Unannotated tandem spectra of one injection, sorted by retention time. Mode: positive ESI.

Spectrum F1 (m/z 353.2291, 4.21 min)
(351.2142,100) / (294.9500,71) / (297.8780,64) / (213.1206,57) / (184.0357,55) / (91.0730,53) / (341.0141,53) / (335.1991,52) / (340.3892,47) / (251.1021,45) / (163.0726,40) / (246.1283,40) / (317.2132,38) / (349.0708,36) / (209.1073,33) / (293.0821,33) / (150.0678,31) / (180.0296,28) / (351.1799,28) / (183.1372,24) / (279.1508,24) / (295.1792,24) / (330.9214,24) / (282.1601,17) / (349.3387,17)

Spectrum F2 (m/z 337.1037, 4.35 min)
(337.1042,100) / (335.1778,40) / (180.0566,29) / (233.0902,26) / (285.1455,26) / (335.2246,24) / (223.1291,23) / (277.0921,21) / (303.1188,21) / (193.1174,20) / (225.1057,19) / (237.1117,17) / (288.3188,17) / (201.0767,16) / (227.0610,16) / (230.9305,15) / (212.1103,14) / (241.1613,13) / (315.0890,13) / (211.0838,12) / (161.0952,10) / (133.0904,9)

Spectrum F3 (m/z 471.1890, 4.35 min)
(471.1911,100) / (319.1055,48) / (469.2391,32) / (261.1172,25) / (366.9493,25) / (241.0716,24) / (273.1613,24) / (312.1512,24) / (334.1284,24) / (469.1678,24) / (263.0499,23) / (303.1339,23) / (420.9630,23) / (209.0816,22) / (227.1271,22) / (180.0406,21) / (209.0528,21) / (415.1688,21) / (325.2550,20) / (382.2310,20) / (407.1653,20) / (453.0933,19) / (233.0872,18) / (234.1129,18) / (243.0329,18) / (267.0557,18) / (283.0476,18) / (312.2533,18)

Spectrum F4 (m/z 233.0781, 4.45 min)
(233.0785,100) / (229.1937,16) / (198.0777,16) / (168.0515,12) / (163.0733,12) / (217.0227,11) / (155.9702,11) / (216.0556,11) / (116.0072,10) / (125.0951,10) / (180.0353,10) / (209.1191,9) / (215.1521,9) / (217.1225,9) / (218.0654,9) / (218.9368,9) / (214.9185,9) / (101.0576,8) / (137.0784,8) / (119.0861,8) / (178.1218,7) / (227.1751,7) / (105.0379,6) / (218.1125,6) / (215.0236,5)

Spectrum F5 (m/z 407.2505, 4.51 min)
(407.2490,100) / (139.0495,28) / (176.1255,14) / (129.0592,13) / (140.0382,13) / (256.0233,12) / (345.1411,12) / (370.1713,12) / (219.1012,11) / (333.1956,11) / (335.0273,11) / (360.3708,11) / (140.0473,11) / (228.0578,11) / (187.1091,10) / (371.8706,10) / (265.8992,10) / (389.2448,10) / (249.0578,9) / (370.8766,9) / (371.1029,9) / (390.2453,9) / (265.1075,9) / (333.1672,9) / (101.0473,9) / (225.0752,9) / (348.2002,9) / (361.2711,9)

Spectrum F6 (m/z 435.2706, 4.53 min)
(435.2705,100) / (433.2633,23) / (306.6857,15) / (265.1075,14) / (375.0186,13) / (337.1229,12) / (235.1006,11) / (308.1172,11) / (337.1923,11) / (242.0893,11) / (185.0680,11) / (235.1342,11) / (371.1643,11) / (219.0982,10) / (290.2113,10) / (347.2161,10) / (187.1091,10) / (123.0407,10) / (139.0882,10) / (292.1619,10) / (367.1277,10) / (372.0626,10) / (430.7757,10) / (126.0968,9) / (185.9993,9) / (276.1076,9) / (225.0812,9) / (345.2151,9)

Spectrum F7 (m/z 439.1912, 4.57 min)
(439.1918,100) / (345.0997,90) / (329.8826,38) / (289.1542,35) / (309.1866,33) / (184.0735,32) / (231.0543,32) / (302.0618,32) / (308.2261,32) / (437.2495,32) / (222.0325,31) / (202.0632,30) / (293.0822,28) / (113.0562,27) / (246.1565,27) / (349.0857,27) / (236.1403,26) / (275.0792,26) / (420.2437,26) / (309.1304,25) / (437.3234,25) / (303.1357,23) / (320.1283,23) / (403.2483,23) / (437.2776,23) / (216.1783,23) / (271.0847,23) / (151.0770,22)

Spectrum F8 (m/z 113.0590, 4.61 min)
(113.0595,100) / (101.5267,18) / (109.5137,14) / (111.3764,6)

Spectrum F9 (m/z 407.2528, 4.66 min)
(407.2540,100) / (139.0501,23) / (208.1553,17) / (320.8452,15) / (125.0906,14) / (153.1009,13) / (349.2050,13) / (94.0659,13) / (270.9079,12) / (319.1494,12) / (373.0437,12) / (197.1174,12) / (121.0390,11) / (215.0993,11) / (365.1927,11) / (240.2374,11) / (242.9241,11) / (139.0720,11) / (273.0624,11) / (294.0480,11) / (197.0643,10) / (227.1270,10) / (229.0753,10) / (267.9626,10) / (270.2364,10) / (304.1493,10) / (405.2679,10) / (357.8545,9)

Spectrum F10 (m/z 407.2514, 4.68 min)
(407.2545,100) / (139.0485,91) / (156.0820,22) / (215.1023,22) / (140.0554,21) / (361.0561,17) / (299.1823,15) / (386.1614,15) / (121.0375,15) / (145.0676,15) / (123.0984,15) / (318.1362,15) / (251.0580,13) / (109.1013,13) / (311.1806,13) / (139.0743,12) / (168.1081,12) / (175.0808,12) / (348.3532,12) / (362.2150,12) / (403.2365,12) / (206.0888,11) / (227.0999,11) / (303.0665,11) / (396.1655,11) / (405.1863,11) / (95.0865,11) / (135.1141,11)

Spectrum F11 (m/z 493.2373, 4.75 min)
(493.2401,100) / (281.0907,36) / (314.1349,36) / (257.0348,33) / (491.2867,32) / (380.2514,28) / (446.8702,25) / (221.0928,25) / (243.1196,25) / (484.2022,25) / (391.2104,24) / (193.0535,23) / (490.2199,23) / (191.1077,22) / (373.1935,22) / (464.8938,22) / (147.1039,21) / (233.0748,21) / (377.1549,21) / (211.1135,20) / (267.1123,20) / (411.1327,20) / (489.2415,20) / (471.0197,19) / (491.1595,19) / (162.0240,18) / (285.2091,18) / (353.1944,18)

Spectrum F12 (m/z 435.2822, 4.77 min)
(435.2831,100) / (121.0675,21) / (163.0779,16) / (273.1876,16) / (181.1244,15) / (262.0754,15) / (359.2915,15) / (292.0913,14) / (125.0907,14) / (128.1201,14) / (410.2493,14) / (413.2558,14) / (241.1428,13) / (296.9718,13) / (310.8297,13) / (433.3392,13) / (150.1363,12) / (323.0214,12) / (327.0282,12) / (433.2596,12) / (140.0461,12) / (420.2157,12) / (171.1012,11) / (433.2237,11) / (281.1378,11) / (283.1147,11) / (211.0617,10) / (215.1842,10)

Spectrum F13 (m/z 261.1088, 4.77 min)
(261.1104,100) / (241.9878,30) / (190.0989,27) / (201.0513,25) / (183.1482,23) / (251.0741,22) / (152.9458,20) / (207.1740,20) / (243.2317,20) / (123.0565,19) / (223.0667,17) / (91.0542,13) / (259.0313,10) / (129.1003,5)

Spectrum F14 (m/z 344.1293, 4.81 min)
(344.1329,100) / (240.2316,39) / (241.2385,18) / (181.0385,17) / (251.0779,17) / (155.0681,16) / (159.0718,16) / (181.0653,15) / (255.0419,14) / (123.0807,13) / (308.8874,13) / (101.0235,12) / (181.0948,12) / (195.0927,12) / (241.1488,12) / (291.0437,12) / (239.0412,11) / (258.0896,11) / (339.0863,11) / (175.1098,11) / (241.0065,11) / (150.0654,11) / (164.9907,11) / (207.0546,11) / (254.2488,11) / (310.1172,11) / (326.2181,11) / (109.1096,10)

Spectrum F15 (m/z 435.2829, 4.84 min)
(435.2833,100) / (139.0473,33) / (211.1136,20) / (258.0992,20) / (386.7095,17) / (284.1441,17) / (290.1576,15) / (296.2272,15) / (314.1774,15) / (428.2053,15) / (160.0730,14) / (348.3941,14) / (392.1840,14) / (123.1138,14) / (239.0904,14) / (352.8727,14) / (424.9354,14) / (111.0779,13) / (174.0941,13) / (250.7300,13) / (254.2170,13) / (263.0723,13) / (265.1371,13) / (79.0537,13) / (188.0832,13) / (151.0746,12) / (251.1243,12) / (278.3496,12)

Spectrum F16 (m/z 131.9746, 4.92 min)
(131.9752,100) / (94.9372,21) / (113.9529,20) / (114.9608,20) / (113.9609,18) / (86.0973,10)

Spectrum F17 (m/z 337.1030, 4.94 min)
(337.1059,100) / (215.1084,27) / (335.2206,27) / (172.9716,24) / (221.0577,24) / (222.0834,23) / (229.1094,23) / (209.0357,21) / (313.1128,21) / (329.8724,21) / (312.1445,19) / (324.1321,19) / (275.1465,18) / (277.1818,18) / (243.0579,18) / (253.9159,18) / (195.0374,16) / (199.1500,15) / (309.0874,15) / (267.0379,14) / (274.8823,13) / (299.1621,13) / (332.0788,13) / (291.2344,12) / (335.0030,11)

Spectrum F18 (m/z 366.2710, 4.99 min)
(366.2723,100) / (156.0738,49) / (110.0686,35) / (266.1759,30) / (268.0996,30) / (302.2767,29) / (203.1774,28) / (243.1073,28) / (237.1054,27) / (191.9705,25) / (281.1310,25) / (283.0944,25) / (109.1013,24) / (348.2564,22) / (364.2723,22) / (222.1425,21) / (285.2295,21) / (268.8860,19) / (288.2070,19) / (304.3611,19) / (320.2604,19) / (349.2422,19) / (348.8516,19) / (275.1990,18) / (349.3204,18) / (187.0632,17) / (322.3093,17) / (248.0663,16)

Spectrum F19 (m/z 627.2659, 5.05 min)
(627.2720,100) / (339.1414,38) / (625.3223,36) / (510.6856,31) / (354.0934,30) / (209.0470,29) / (213.0435,29) / (511.2032,29) / (166.1233,27) / (341.0989,27) / (383.2165,27) / (465.9036,27) / (625.3568,27) / (453.1716,26) / (497.8379,26) / (591.3301,25) / (207.0764,24) / (155.0785,24) / (203.0327,24) / (229.1302,24) / (245.0892,24) / (625.5453,24) / (543.7229,23) / (213.1091,21) / (220.9301,21) / (177.0310,21) / (227.0939,21) / (403.2206,21)

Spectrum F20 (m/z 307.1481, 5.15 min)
(307.1470,100) / (263.0833,56) / (245.0692,49) / (249.1086,38) / (295.0186,36) / (115.0674,33) / (166.0591,33) / (225.0398,33) / (189.0869,31) / (236.8417,31) / (171.0307,30) / (99.0179,30) / (209.0555,29) / (243.1072,29) / (189.0486,28) / (235.0893,28) / (153.0244,27) / (195.1205,27) / (215.8857,27) / (245.0331,25) / (115.1144,24) / (139.1119,24) / (276.9593,24) / (291.1932,23) / (173.0211,22) / (227.0617,22) / (246.0687,22) / (264.0823,21)

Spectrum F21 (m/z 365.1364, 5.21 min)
(365.1344,100) / (159.0768,31) / (351.0457,23) / (361.1355,23) / (211.0962,22) / (243.0513,21) / (260.8547,20) / (305.1606,20) / (328.1957,20) / (163.1413,19) / (169.0571,18) / (223.1200,17) / (300.0819,17) / (251.1527,16) / (363.2078,16) / (348.2379,16) / (277.0487,15) / (349.2160,15) / (278.9014,14) / (326.9378,14) / (347.1536,14) / (312.7635,13) / (113.0575,12) / (275.1361,12) / (319.0923,12) / (213.0799,11) / (307.2061,10) / (319.1884,10)

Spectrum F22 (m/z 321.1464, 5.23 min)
(321.1454,100) / (263.0811,80) / (301.0903,56) / (227.0587,41) / (281.0673,25) / (312.1403,25) / (293.0480,25) / (189.1256,23) / (245.1420,23) / (249.0582,23) / (250.8718,23) / (125.0960,21) / (312.6612,21) / (124.0391,20) / (297.9433,20) / (177.0229,18) / (245.0644,18) / (250.1185,18) / (228.0581,18) / (93.0679,17) / (157.0862,17) / (214.0432,17) / (165.0290,16) / (171.0958,16) / (236.1005,16) / (301.1349,16) / (189.0923,15) / (211.0064,15)

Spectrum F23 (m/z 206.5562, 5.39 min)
(105.0326,100) / (179.0005,19) / (106.0367,18) / (197.0114,18) / (160.9905,16) / (195.0461,15) / (161.9912,15) / (204.0585,10) / (74.9734,9) / (195.0734,7) / (195.1318,7) / (195.0094,6) / (182.9704,6) / (107.0373,6) / (195.8251,3) / (202.0154,3)

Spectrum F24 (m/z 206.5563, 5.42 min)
(105.0328,100) / (160.9898,41) / (197.0087,41) / (179.0016,27) / (143.0928,14) / (160.9709,10) / (136.9894,10) / (198.0068,10) / (161.0189,9) / (204.0465,9) / (106.0667,8) / (107.0370,8) / (195.0394,8) / (161.0442,7) / (195.1368,4)

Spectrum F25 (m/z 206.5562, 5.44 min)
(105.0326,100) / (197.0117,38) / (106.0362,17) / (179.0053,17) / (195.0533,17) / (160.9875,14) / (177.0358,14) / (105.0682,13) / (189.9748,12) / (113.1060,11) / (170.9574,10) / (198.0154,9)

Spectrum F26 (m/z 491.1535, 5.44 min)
(334.0956,100) / (215.0199,30) / (191.0055,24) / (149.0580,21) / (167.1048,18) / (457.3323,17) / (335.0892,16) / (337.1097,16) / (345.0827,16) / (489.1040,16) / (439.1653,16) / (151.0621,15) / (468.0973,15) / (105.0325,14) / (166.1280,14) / (217.1482,14) / (282.8458,14) / (406.1360,14) / (409.1677,14) / (178.9986,13) / (163.0748,13) / (377.2393,13) / (341.0098,12) / (353.0739,12) / (259.0849,12) / (285.0673,12) / (157.1034,11) / (161.0018,11)

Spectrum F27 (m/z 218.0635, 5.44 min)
(105.0332,100) / (195.0450,36) / (215.0190,34) / (160.9877,28) / (197.0091,27) / (178.9982,26) / (106.0380,25) / (204.0550,14) / (214.9236,14) / (161.0048,13) / (179.0243,13) / (198.9918,12) / (100.9912,12) / (216.0188,10) / (182.9886,9) / (198.0182,9) / (199.0228,5)

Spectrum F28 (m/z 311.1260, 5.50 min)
(309.1295,100) / (311.1288,59) / (293.2101,36) / (295.2414,34) / (212.0873,26) / (293.1862,26) / (126.0615,24) / (293.1980,23) / (142.9385,21) / (179.1093,21) / (273.1713,20) / (277.2149,17) / (266.2282,15) / (295.0395,15) / (309.2169,13) / (308.7374,9)

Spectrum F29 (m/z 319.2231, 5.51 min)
(319.2267,100) / (261.0757,32) / (299.8996,31) / (290.1445,30) / (299.0691,30) / (238.1157,28) / (302.8625,28) / (307.1334,26) / (302.0347,24) / (263.0695,23) / (256.1740,22) / (268.8765,22) / (259.0859,21) / (229.0823,18) / (281.2482,16) / (292.2446,15) / (109.1014,14) / (282.9038,14) / (317.2041,14) / (151.1581,12)

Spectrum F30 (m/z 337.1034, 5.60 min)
(337.1051,100) / (160.0757,10) / (191.0749,10) / (335.2183,9) / (136.0730,9) / (167.0616,8) / (237.1639,8) / (238.1094,8) / (111.1200,8) / (224.0880,8) / (319.1034,8) / (263.2341,7) / (276.2044,7) / (143.0885,5) / (189.1638,5) / (225.0819,5) / (221.0369,5) / (319.2350,5) / (333.7974,4)

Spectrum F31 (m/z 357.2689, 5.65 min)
(341.1269,100) / (263.1176,68) / (321.2519,68) / (211.2033,62) / (254.8748,62) / (84.0436,60) / (130.0477,58) / (147.0715,57) / (329.1959,57) / (355.1884,57) / (129.0640,55) / (273.1479,55) / (355.2372,55) / (127.1077,53) / (338.9213,53) / (230.9334,51) / (355.1434,51) / (236.0976,47) / (130.0727,45) / (193.0868,45) / (225.1564,45) / (339.2514,45) / (342.1332,45) / (201.0399,43) / (249.0647,43) / (269.2061,43) / (294.1948,43) / (189.1691,41)

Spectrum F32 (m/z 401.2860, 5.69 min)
(401.2858,100) / (399.1996,31) / (312.1651,28) / (211.0644,25) / (343.0362,25) / (245.0704,24) / (214.0899,23) / (363.1593,23) / (296.2889,21) / (361.1318,21) / (279.1443,19) / (319.1102,19) / (343.1247,19) / (325.1722,18) / (229.1000,18) / (377.6696,18) / (381.2502,17) / (391.1711,17) / (257.0700,16) / (399.3163,16) / (209.1045,13)

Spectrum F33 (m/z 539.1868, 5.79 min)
(539.1898,100) / (348.6725,13) / (169.1190,12) / (310.6711,12) / (366.6588,12) / (209.1512,12) / (277.9973,11) / (303.8780,11) / (442.8124,11) / (94.0754,10) / (245.0327,10) / (269.1371,10) / (522.3663,10) / (284.1840,10) / (537.3051,10) / (199.0651,10) / (325.2437,10) / (199.0932,9) / (500.8766,9) / (189.1058,9) / (467.3010,9) / (161.0595,8) / (233.1111,8) / (470.3366,8) / (535.1238,8) / (366.8228,8) / (395.2460,8) / (404.4726,8)

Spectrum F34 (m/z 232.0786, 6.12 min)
(105.0327,100) / (209.0672,68) / (197.0141,60) / (160.9917,56) / (179.0106,39) / (179.0985,39) / (215.0274,39) / (199.8220,35) / (209.0327,33) / (213.9182,30) / (171.1090,29) / (209.2371,29) / (218.0683,25) / (201.0202,24) / (219.0104,22) / (106.0363,19) / (180.0005,17) / (163.0753,16) / (178.9893,14) / (218.0477,11)

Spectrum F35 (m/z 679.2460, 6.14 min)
(365.1371,100) / (337.1022,34) / (366.1413,28) / (338.1171,19) / (367.1473,12) / (611.0264,9) / (179.0663,9) / (293.0378,9) / (243.1475,8) / (671.3609,8) / (671.4384,8) / (335.2157,8) / (364.7054,8) / (293.1878,8) / (395.0919,8) / (517.0459,8) / (599.3837,8) / (273.0392,7) / (313.2073,7) / (351.1762,7) / (509.2371,7) / (636.2341,7) / (337.1928,7) / (388.2382,7) / (435.3308,7) / (507.7507,7) / (337.2294,7) / (366.1870,7)

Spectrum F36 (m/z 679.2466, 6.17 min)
(365.1360,100) / (337.1087,59) / (366.1364,42) / (625.8696,24) / (143.0314,17) / (213.1326,17) / (275.0935,17) / (364.9190,17) / (561.3662,17) / (661.3972,16) / (173.1051,16) / (363.1863,15) / (160.9816,15) / (393.2224,15) / (450.2366,14) / (187.1124,13) / (391.4316,13) / (415.1365,13) / (437.2075,13) / (674.7202,13) / (333.1974,13) / (534.4620,12) / (549.3615,12) / (656.4865,12) / (661.3531,12) / (677.3344,12) / (335.2110,12) / (425.2439,12)

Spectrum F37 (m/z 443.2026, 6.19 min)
(443.2058,100) / (364.3134,14) / (363.3083,12) / (267.1320,10) / (142.9363,10) / (425.1984,10) / (173.1076,9) / (429.2364,9) / (363.1444,9) / (425.1245,9) / (441.3644,9) / (135.0805,8) / (175.0994,8) / (312.1512,8) / (338.3827,8) / (423.2624,8) / (314.1917,8) / (384.0006,8) / (243.0484,7) / (267.0507,7) / (293.2052,7) / (424.9890,7) / (195.1262,7) / (437.2197,7) / (423.1641,7) / (426.3572,7) / (437.1572,7) / (295.0119,6)

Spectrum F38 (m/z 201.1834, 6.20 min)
(201.1823,100) / (182.9811,49) / (140.9903,28) / (183.1724,25) / (181.1565,18)

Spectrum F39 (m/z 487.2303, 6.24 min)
(487.2326,100) / (407.2816,10) / (381.3280,7) / (460.9691,7) / (260.9513,7) / (392.7088,7) / (355.1959,6) / (485.3312,6) / (236.1373,6) / (471.2763,6) / (279.0013,6) / (367.2581,6) / (481.9307,6) / (133.0811,6) / (470.8210,6) / (121.0696,5) / (209.1283,5) / (383.2782,5) / (262.0784,5) / (340.1946,5) / (444.2012,5) / (464.6921,5) / (301.1404,5) / (329.2103,5) / (408.3674,5) / (275.0602,5) / (335.2083,5) / (385.1994,5)

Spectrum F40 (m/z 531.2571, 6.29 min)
(531.2589,100) / (245.1371,13) / (427.3026,12) / (412.3146,8) / (411.2987,7) / (121.0653,7) / (254.1188,7) / (510.4789,7) / (214.0988,6) / (410.2291,6) / (107.0909,6) / (367.1821,6) / (189.1227,6) / (227.1333,6) / (292.2410,6) / (301.1872,6) / (388.9571,6) / (399.1960,6) / (341.2462,6) / (505.2146,6) / (507.4866,5) / (222.1916,5) / (246.1474,5) / (351.1580,5) / (490.2910,5) / (529.3132,5) / (177.1026,5) / (257.1472,5)

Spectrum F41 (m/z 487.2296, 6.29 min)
(487.2316,100) / (407.3355,27) / (377.0200,12) / (89.0572,11) / (249.1057,11) / (439.7511,11) / (367.2775,10) / (238.1093,10) / (249.1340,10) / (265.1730,10) / (133.1088,9) / (360.6857,9) / (467.2675,9) / (470.0353,9) / (407.4225,9) / (110.0645,9) / (257.2458,9) / (275.1562,9) / (335.0829,8) / (484.2290,8) / (342.1408,8) / (135.0759,8) / (239.1457,8) / (265.1957,8) / (331.2190,8) / (485.3511,8) / (223.0726,7) / (232.0364,7)

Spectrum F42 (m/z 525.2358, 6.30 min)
(525.2393,100) / (445.2944,47) / (251.0835,29) / (291.1560,22) / (437.1948,22) / (420.7016,21) / (398.0588,19) / (131.0490,18) / (315.2092,18) / (183.1725,17) / (261.1821,17) / (357.2357,17) / (407.2095,17) / (137.1390,17) / (288.2106,17) / (446.2873,16) / (234.0703,15) / (419.2691,15) / (468.3486,15) / (189.0569,15) / (233.0733,15) / (313.1964,15) / (409.2536,15) / (410.0597,15) / (459.2949,15) / (482.2546,15) / (485.2199,15) / (102.0530,14)

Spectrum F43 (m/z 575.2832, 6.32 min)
(575.2833,100) / (573.3463,10) / (107.0847,9) / (456.3425,9) / (99.0774,7) / (149.0961,7) / (289.0122,7) / (330.3893,7) / (455.3474,7) / (455.3807,7) / (319.2248,6) / (397.2246,6) / (455.3157,6) / (208.0576,6) / (337.1967,6) / (473.3307,6) / (495.3318,6) / (408.2307,6) / (282.9905,5) / (277.1184,5) / (347.2168,5) / (572.2560,5) / (573.4000,5) / (135.1198,4) / (223.1379,4) / (393.2576,4) / (481.7865,4) / (283.1078,4)

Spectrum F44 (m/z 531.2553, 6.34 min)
(531.2565,100) / (529.3190,11) / (529.1942,10) / (99.0438,9) / (363.0610,9) / (466.1017,9) / (217.0168,8) / (411.2664,8) / (459.1669,8) / (466.3124,8) / (282.2509,7) / (227.0581,7) / (262.1270,7) / (319.2315,7) / (330.0494,7) / (389.2635,7) / (411.3068,7) / (452.3742,7) / (257.2473,7) / (248.8952,6) / (350.1400,6) / (427.2872,6) / (433.9447,6) / (494.2721,6) / (283.1516,6) / (301.2736,6) / (369.3835,6) / (413.2558,6)

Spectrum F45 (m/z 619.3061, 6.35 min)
(619.3109,100) / (499.3562,17) / (617.3589,12) / (539.3455,9) / (515.3485,7) / (275.1265,7) / (602.0959,7) / (586.6038,7) / (265.1064,6) / (428.8406,6) / (617.7007,6) / (251.2066,6) / (237.0657,6) / (243.1180,6) / (365.1510,6) / (287.1871,6) / (361.1662,5) / (220.9214,5) / (351.2140,5) / (482.2153,5) / (241.0717,5) / (337.0982,5) / (519.2089,5) / (589.4288,5) / (530.6245,5) / (227.9201,4) / (258.1570,4) / (338.1045,4)

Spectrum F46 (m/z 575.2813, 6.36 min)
(575.2854,100) / (456.3348,8) / (495.3959,8) / (257.2607,8) / (573.2767,7) / (320.1467,7) / (455.3340,6) / (282.1205,5) / (328.2034,5) / (86.1028,5) / (427.2463,5) / (192.8713,5) / (154.0932,5) / (261.1190,5) / (401.1244,5) / (556.2773,5) / (215.1346,4) / (287.1602,4) / (327.2159,4) / (420.2404,4) / (253.0756,4) / (332.8449,4) / (531.2855,4) / (219.1226,4) / (349.1533,4) / (89.0585,4) / (222.1338,4) / (330.2450,4)

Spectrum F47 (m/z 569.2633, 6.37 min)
(569.2590,100) / (567.2195,43) / (567.3357,42) / (445.2998,38) / (112.0625,32) / (489.3104,31) / (566.8151,31) / (227.0582,30) / (558.5718,26) / (251.0931,25) / (283.0344,24) / (425.2563,24) / (548.2700,24) / (223.1445,22) / (449.2992,21) / (111.0802,20) / (207.0566,20) / (349.2129,20) / (490.3266,19) / (555.3477,19) / (567.1518,19) / (207.1368,19) / (234.0765,19) / (405.2511,19) / (189.0434,18) / (233.0691,18) / (319.0111,17) / (365.7527,17)

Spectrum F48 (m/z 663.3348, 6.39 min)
(663.3376,100) / (543.3873,26) / (544.3845,16) / (236.2108,9) / (513.1863,9) / (457.3505,8) / (593.9286,8) / (297.1809,7) / (531.3079,7) / (541.2692,6) / (600.3718,6) / (545.3779,6) / (177.1105,6) / (228.9735,6) / (251.1559,6) / (327.1468,6) / (330.1976,6) / (371.1521,6) / (544.3082,6) / (544.4568,6) / (237.0686,6) / (240.0954,6) / (265.0886,6) / (581.4058,6) / (385.1838,5) / (395.2070,5) / (400.8128,5) / (609.4427,5)

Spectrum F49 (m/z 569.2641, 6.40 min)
(569.2695,100) / (494.1213,28) / (535.4471,27) / (567.3708,27) / (419.2526,25) / (313.2146,23) / (562.3665,21) / (245.0736,21) / (261.1766,21) / (374.9732,20) / (229.1664,19) / (375.2409,19) / (428.7867,19) / (358.1333,17) / (376.2469,17) / (177.1184,17) / (252.1985,17) / (273.2500,17) / (495.1843,17) / (523.9705,17) / (189.0377,16) / (221.1522,16) / (369.1728,16) / (496.5812,16) / (251.0838,14) / (453.7928,14) / (537.0197,14) / (219.1370,13)

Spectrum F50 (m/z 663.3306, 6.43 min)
(663.3356,100) / (543.3861,20) / (523.5106,7) / (561.4039,7) / (544.3939,7) / (614.7939,6) / (659.8277,6) / (353.1974,6) / (584.3728,5) / (323.2541,5) / (415.1649,5) / (203.0584,5) / (583.3142,5) / (253.1547,5) / (237.0657,5) / (542.9064,5) / (253.1896,4) / (283.1068,4) / (448.3033,4) / (558.9623,4) / (223.1649,4) / (225.1506,4) / (266.2281,4) / (449.3792,4) / (494.2412,4) / (177.1239,4) / (472.3361,4) / (265.0953,4)

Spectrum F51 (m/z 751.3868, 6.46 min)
(751.3882,100) / (631.4471,18) / (633.4854,14) / (337.1459,13) / (632.4424,13) / (632.3732,12) / (749.4926,12) / (237.0750,10) / (452.3054,10) / (236.1896,9) / (733.8030,8) / (165.0907,8) / (449.3793,8) / (603.4210,8) / (309.1371,8) / (401.1442,8) / (607.9005,8) / (393.2066,7) / (658.9891,7) / (329.1637,7) / (175.1100,7) / (249.1498,7) / (281.1780,7) / (339.2224,7) / (716.0449,7) / (485.6764,7) / (649.4386,7) / (439.2336,6)

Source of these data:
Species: Homo sapiens
Mass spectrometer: maXis
Time: Week 5
Method: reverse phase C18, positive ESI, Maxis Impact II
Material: skin swab, armpit
Clinical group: healthy
Data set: Lululemon clothes study
